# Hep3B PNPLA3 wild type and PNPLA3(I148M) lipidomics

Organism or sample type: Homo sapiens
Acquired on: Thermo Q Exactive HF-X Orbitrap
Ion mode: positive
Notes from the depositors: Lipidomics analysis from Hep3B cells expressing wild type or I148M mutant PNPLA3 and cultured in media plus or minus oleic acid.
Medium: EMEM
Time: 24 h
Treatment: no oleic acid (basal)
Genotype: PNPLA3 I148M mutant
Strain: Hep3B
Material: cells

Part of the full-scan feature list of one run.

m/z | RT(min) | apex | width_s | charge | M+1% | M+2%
730.6834 | 16.68 | 6.3e5 | 22 | - | - | -
830.6621 | 16.68 | 5.6e5 | 37 | 1 | 50 | 36
622.6136 | 16.68 | 5.2e5 | 6 | 1 | 47 | -
654.6412 | 16.70 | 5.0e5 | 8 | - | - | -
706.6818 | 16.70 | 4.7e5 | 5 | - | - | -
1318.2323 | 16.71 | 3.5e6 | 5 | 1 | 100 | 47
974.7497 | 16.71 | 3.5e6 | 5 | 1 | 64 | 22
686.5849 | 16.71 | 3.3e6 | 6 | 1 | 45 | 17
612.6075 | 16.71 | 1.8e6 | 5 | 1 | 44 | -
1296.2512 | 16.71 | 9.3e5 | 4 | 1 | 94 | 42
654.6113 | 16.71 | 9.0e5 | 5 | 1 | 41 | -
676.6712 | 16.71 | 9.0e5 | 5 | 1 | 44 | -
264.2684 | 16.71 | 7.5e5 | 5 | - | - | -
856.6778 | 16.71 | 5.6e5 | 21 | 1 | 44 | -
996.7313 | 16.73 | 5.6e5 | 6 | 1 | 59 | -
826.6685 | 16.73 | 5.6e5 | 40 | - | - | -
808.6213 | 16.75 | 2.3e6 | 6 | 1 | 53 | 8
823.6665 | 16.75 | 1.7e6 | 16 | 1 | 46 | -
838.6312 | 16.75 | 1.6e6 | 6 | 1 | 60 | 23
986.9170 | 16.75 | 4.8e5 | 4 | - | - | -
1011.9170 | 16.77 | 2.9e6 | 5 | 1 | 79 | -
989.8617 | 16.77 | 1.9e6 | 7 | 1 | 71 | 27
1026.9490 | 16.77 | 5.3e5 | 6 | - | - | -
947.9111 | 16.79 | 3.5e6 | 7 | 1 | 59 | 21
828.6942 | 16.79 | 3.4e6 | 6 | 1 | 53 | 13
810.6820 | 16.79 | 1.2e6 | 6 | 1 | 47 | -
760.6209 | 16.82 | 5.3e5 | 7 | - | - | -
838.7120 | 16.85 | 1.4e6 | 5 | 1 | 57 | -
628.5994 | 16.86 | 1.6e6 | 5 | 1 | 56 | -
650.6568 | 16.86 | 1.2e6 | 5 | 1 | 41 | -
660.5691 | 16.88 | 1.6e6 | 6 | 1 | 51 | 15
1266.2015 | 16.88 | 1.1e6 | 4 | 1 | 77 | 41
586.5922 | 16.88 | 1.1e6 | 4 | 1 | 37 | -
634.6131 | 16.88 | 5.7e5 | 5 | 1 | 65 | -
666.6519 | 16.89 | 5.1e6 | 6 | 1 | 37 | 8
674.6449 | 16.90 | 9.2e5 | 6 | 1 | 43 | -
714.6895 | 16.90 | 7.2e5 | 7 | 1 | 55 | -
696.6265 | 16.90 | 7.2e5 | 6 | 1 | 35 | -
697.6613 | 16.90 | 6.4e5 | 7 | 1 | 48 | -
656.6338 | 16.90 | 6.1e5 | 6 | 1 | 43 | -
1102.8053 | 16.92 | 4.6e5 | 11 | - | - | -
1054.2971 | 16.95 | 3.2e6 | 5 | 1 | 102 | 102
271.1514 | 16.95 | 1.3e6 | 159 | - | - | -
828.6474 | 16.97 | 1.8e6 | 8 | 1 | 51 | -
1081.3080 | 16.97 | 5.8e5 | 5 | 1 | 95 | 82
892.6808 | 16.97 | 5.7e5 | 22 | 1 | 66 | -
636.6290 | 16.98 | 1.1e6 | 6 | - | - | -
800.6510 | 17.01 | 6.0e5 | 25 | - | - | -
751.5636 | 17.03 | 6.5e5 | 8 | 1 | 59 | -
876.6467 | 17.05 | 4.0e6 | 6 | 1 | 57 | 26
703.5656 | 17.05 | 4.9e5 | 6 | 1 | 41 | -
698.6086 | 17.06 | 5.1e5 | 6 | - | - | -
856.7344 | 17.06 | 4.8e5 | 6 | 1 | 44 | -
876.6853 | 17.09 | 9.3e5 | 26 | - | - | -
760.6931 | 17.09 | 7.3e5 | 150 | - | - | -
1318.2325 | 17.11 | 3.5e6 | 4 | 1 | 88 | 48
686.5849 | 17.11 | 3.0e6 | 6 | 1 | 45 | 17
612.6077 | 17.11 | 1.9e6 | 4 | 1 | 53 | 22
654.6377 | 17.11 | 1.4e6 | 5 | 1 | 37 | -
780.6253 | 17.11 | 5.7e5 | 5 | 1 | 49 | -
706.6805 | 17.11 | 4.9e5 | 4 | - | - | -
703.6541 | 17.11 | 4.7e5 | 9 | - | - | -
1296.2501 | 17.12 | 9.1e5 | 4 | 1 | 117 | 54
262.2527 | 17.12 | 8.5e5 | 5 | - | - | -
804.6395 | 17.12 | 5.5e5 | 8 | - | - | -
722.6104 | 17.12 | 4.9e5 | 14 | - | - | -
383.3307 | 17.15 | 5.8e5 | 5 | - | - | -
723.6015 | 17.18 | 5.0e6 | 210 | 1 | 46 | -
877.6895 | 17.18 | 6.0e5 | 25 | - | - | -
662.6446 | 17.23 | 1.5e6 | 7 | 1 | 64 | -
644.6342 | 17.23 | 1.2e6 | 7 | 1 | 55 | 20
727.5636 | 17.23 | 9.8e5 | 15 | 1 | 53 | -
624.6285 | 17.24 | 9.9e5 | 6 | 1 | 44 | -
749.6191 | 17.24 | 4.6e5 | 14 | - | - | -
803.6735 | 17.27 | 6.6e5 | 16 | - | - | -
844.6788 | 17.29 | 5.1e6 | 25 | 1 | 54 | 38
870.6942 | 17.29 | 4.2e6 | 18 | 1 | 54 | 18
776.6527 | 17.29 | 2.0e6 | 20 | 1 | 51 | 17
650.6416 | 17.29 | 7.8e5 | 6 | 1 | 56 | -
874.6284 | 17.29 | 7.2e5 | 5 | 1 | 49 | -
698.6082 | 17.30 | 7.5e5 | 10 | - | - | -
905.6705 | 17.30 | 6.0e5 | 16 | 1 | 67 | -
797.6899 | 17.30 | 4.7e5 | 15 | 1 | 53 | -
878.6604 | 17.32 | 1.7e6 | 6 | 1 | 60 | 22
918.6921 | 17.32 | 5.8e5 | 15 | 1 | 51 | -
984.9048 | 17.33 | 4.4e6 | 4 | 1 | 84 | -
989.8612 | 17.33 | 3.6e6 | 7 | 1 | 70 | 22
1026.9461 | 17.33 | 9.3e5 | 7 | - | - | -
1011.9169 | 17.35 | 4.7e6 | 7 | 1 | 90 | -
802.6312 | 17.35 | 3.5e6 | 9 | 1 | 59 | 16
816.7933 | 17.35 | 4.9e5 | 9 | - | - | -
947.9111 | 17.36 | 4.8e6 | 7 | 1 | 70 | 28
668.6548 | 17.36 | 7.0e5 | 5 | 1 | 50 | -
808.9346 | 17.36 | 6.7e5 | 15 | - | - | -
1025.9319 | 17.36 | 6.6e5 | 7 | - | - | -
703.6543 | 17.36 | 4.7e5 | 29 | - | - | -
852.6843 | 17.38 | 2.8e6 | 22 | 1 | 53 | 17
369.3513 | 17.38 | 1.6e6 | 10 | 1 | 32 | -
703.5675 | 17.38 | 1.4e6 | 9 | 1 | 42 | -
725.6101 | 17.38 | 8.7e5 | 78 | - | - | -
701.5482 | 17.38 | 8.7e5 | 6 | - | - | -
874.6565 | 17.38 | 6.0e5 | 20 | 1 | 63 | -
696.5925 | 17.38 | 5.2e5 | 6 | 1 | 58 | -
921.7131 | 17.38 | 4.8e5 | 17 | - | - | -
1164.8331 | 17.39 | 6.7e5 | 7 | 1 | 69 | 39
878.7000 | 17.41 | 5.8e5 | 34 | - | - | -
680.6664 | 17.44 | 2.4e6 | 7 | - | - | -
828.6462 | 17.44 | 1.5e6 | 6 | 1 | 47 | 18
920.7085 | 17.44 | 7.4e5 | 20 | - | - | -
1294.2318 | 17.44 | 4.9e5 | 5 | 1 | 62 | -
818.6625 | 17.45 | 1.4e6 | 21 | 1 | 55 | -
674.5839 | 17.45 | 1.1e6 | 8 | 1 | 43 | 18
1128.3147 | 17.47 | 1.7e6 | 5 | 1 | 107 | 102
624.6281 | 17.47 | 6.6e5 | 5 | 1 | 39 | -
1283.1572 | 17.48 | 6.5e6 | 6 | 1 | 92 | 39
1310.1674 | 17.48 | 2.1e6 | 6 | 1 | 119 | 72
1288.1122 | 17.48 | 2.0e6 | 6 | 1 | 97 | 49
673.5740 | 17.48 | 1.1e6 | 5 | - | - | -
1325.1954 | 17.48 | 4.9e5 | 6 | 1 | 98 | 46
1246.1617 | 17.50 | 2.2e6 | 6 | 1 | 93 | 37
600.6077 | 17.51 | 1.2e6 | 7 | 1 | 32 | -
694.6340 | 17.51 | 6.5e5 | 6 | 1 | 54 | -
640.6016 | 17.51 | 5.7e5 | 5 | 1 | 52 | -
269.2262 | 17.54 | 8.0e5 | 7 | 1 | 23 | -
826.7134 | 17.54 | 7.4e5 | 7 | 1 | 66 | -
745.6564 | 17.56 | 6.2e6 | 151 | - | - | -
995.9108 | 17.56 | 7.1e5 | 6 | 1 | 90 | 42
634.6498 | 17.59 | 3.6e6 | 5 | 1 | 45 | 12
656.6317 | 17.59 | 7.7e5 | 5 | 1 | 48 | -
678.6876 | 17.59 | 4.8e5 | 4 | - | - | -
647.5587 | 17.62 | 1.5e6 | 6 | 1 | 43 | 10
642.6031 | 17.62 | 7.5e5 | 6 | 1 | 42 | -
662.6445 | 17.63 | 1.4e6 | 5 | - | - | -
854.6599 | 17.63 | 1.2e6 | 6 | 1 | 49 | 17
644.6342 | 17.63 | 9.7e5 | 5 | 1 | 61 | -
673.5741 | 17.63 | 7.6e5 | 5 | - | - | -
894.6941 | 17.65 | 1.2e6 | 19 | 1 | 69 | -
823.6767 | 17.66 | 1.4e6 | 31 | 1 | 31 | -
816.6512 | 17.68 | 4.9e5 | 14 | 1 | 53 | -
676.6603 | 17.69 | 2.5e6 | 5 | 1 | 55 | 15
698.6425 | 17.69 | 2.3e6 | 6 | 1 | 49 | 15
658.6494 | 17.69 | 1.9e6 | 5 | 1 | 50 | 17
720.6976 | 17.69 | 5.5e5 | 5 | - | - | -
822.6734 | 17.71 | 2.5e6 | 34 | - | - | -
652.6743 | 17.71 | 5.4e5 | 4 | 1 | 48 | -
608.6340 | 17.72 | 5.2e6 | 6 | 1 | 38 | 8
630.6161 | 17.72 | 1.1e6 | 6 | 1 | 40 | -
638.6468 | 17.77 | 7.4e5 | 5 | 1 | 59 | -
736.6444 | 17.77 | 6.6e5 | 11 | 1 | 53 | -
1004.7893 | 17.77 | 4.7e5 | 13 | 1 | 57 | -
710.6297 | 17.79 | 5.8e5 | 6 | 1 | 47 | -
1030.8048 | 17.82 | 1.0e6 | 11 | 1 | 61 | 28
1056.8203 | 17.82 | 6.7e5 | 9 | 1 | 72 | 29
577.5185 | 17.87 | 6.2e5 | 13 | 1 | 50 | -
1204.3344 | 17.88 | 1.6e6 | 4 | 1 | 61 | 43
1202.3334 | 17.88 | 1.1e6 | 5 | 1 | 119 | -
696.5925 | 17.88 | 5.6e5 | 5 | 1 | 45 | -
214.3856 | 17.88 | 4.9e5 | 10 | - | - | -
812.6538 | 17.88 | 4.9e5 | 12 | - | - | -
1322.2639 | 17.90 | 4.4e6 | 3 | 1 | 100 | 46
688.6007 | 17.90 | 3.4e6 | 6 | 1 | 49 | 21
614.6234 | 17.90 | 3.0e6 | 6 | 1 | 47 | 12
1300.2821 | 17.90 | 2.3e6 | 3 | 1 | 100 | 44
656.6283 | 17.90 | 1.5e6 | 6 | 1 | 40 | -
678.6875 | 17.90 | 1.5e6 | 6 | 1 | 39 | -
264.2684 | 17.90 | 1.3e6 | 4 | 1 | 25 | -
383.3307 | 17.90 | 9.7e5 | 7 | - | - | -
1306.2739 | 17.90 | 5.8e5 | 3 | 1 | 121 | 40
709.7181 | 17.90 | 5.8e5 | 4 | 1 | 69 | -
708.6978 | 17.90 | 5.6e5 | 5 | - | - | -
840.7289 | 17.91 | 2.3e6 | 5 | - | - | -
1412.9584 | 17.91 | 5.7e5 | 8 | 1 | 95 | 45
829.7163 | 17.92 | 3.0e6 | 18 | 1 | 61 | 19
822.7181 | 17.92 | 6.5e5 | 6 | 1 | 63 | -
762.6605 | 17.97 | 5.0e5 | 21 | 1 | 60 | -
735.5694 | 17.98 | 1.2e6 | 7 | 1 | 52 | 28
812.6755 | 17.98 | 8.7e5 | 4 | - | - | -
838.6912 | 18.00 | 1.2e6 | 9 | 1 | 55 | 15
721.5801 | 18.00 | 6.5e5 | 7 | 1 | 47 | -
215.1253 | 18.00 | 4.6e5 | 29 | - | - | -
830.6631 | 18.08 | 3.8e6 | 7 | 1 | 52 | 18
658.6488 | 18.08 | 7.6e5 | 5 | 1 | 52 | -
676.6601 | 18.09 | 1.1e6 | 5 | 1 | 50 | -
698.6422 | 18.09 | 8.0e5 | 6 | 1 | 55 | -
995.9114 | 18.11 | 1.2e6 | 8 | 1 | 69 | 27
1362.9435 | 18.16 | 1.0e6 | 11 | 1 | 77 | 34
914.7231 | 18.16 | 6.4e5 | 6 | 1 | 72 | -
622.6499 | 18.17 | 1.4e6 | 5 | 1 | 47 | -
384.3254 | 18.17 | 7.8e5 | 175 | - | - | -
796.6986 | 18.17 | 5.4e5 | 6 | 1 | 46 | -
940.7383 | 18.17 | 5.2e5 | 6 | 1 | 94 | -
795.6284 | 18.19 | 6.1e6 | 6 | 1 | 60 | 18
817.6101 | 18.19 | 3.7e6 | 6 | 1 | 61 | 17
839.6637 | 18.19 | 3.7e6 | 6 | 1 | 64 | 23
711.5685 | 18.19 | 2.0e6 | 7 | 1 | 53 | 13
652.6602 | 18.19 | 1.8e6 | 6 | 1 | 42 | -
833.5842 | 18.19 | 1.1e6 | 5 | 1 | 53 | -
868.6790 | 18.19 | 7.3e5 | 5 | 1 | 50 | -
671.5759 | 18.19 | 6.8e5 | 6 | 1 | 51 | -
370.3548 | 18.19 | 6.7e5 | 13 | - | - | -
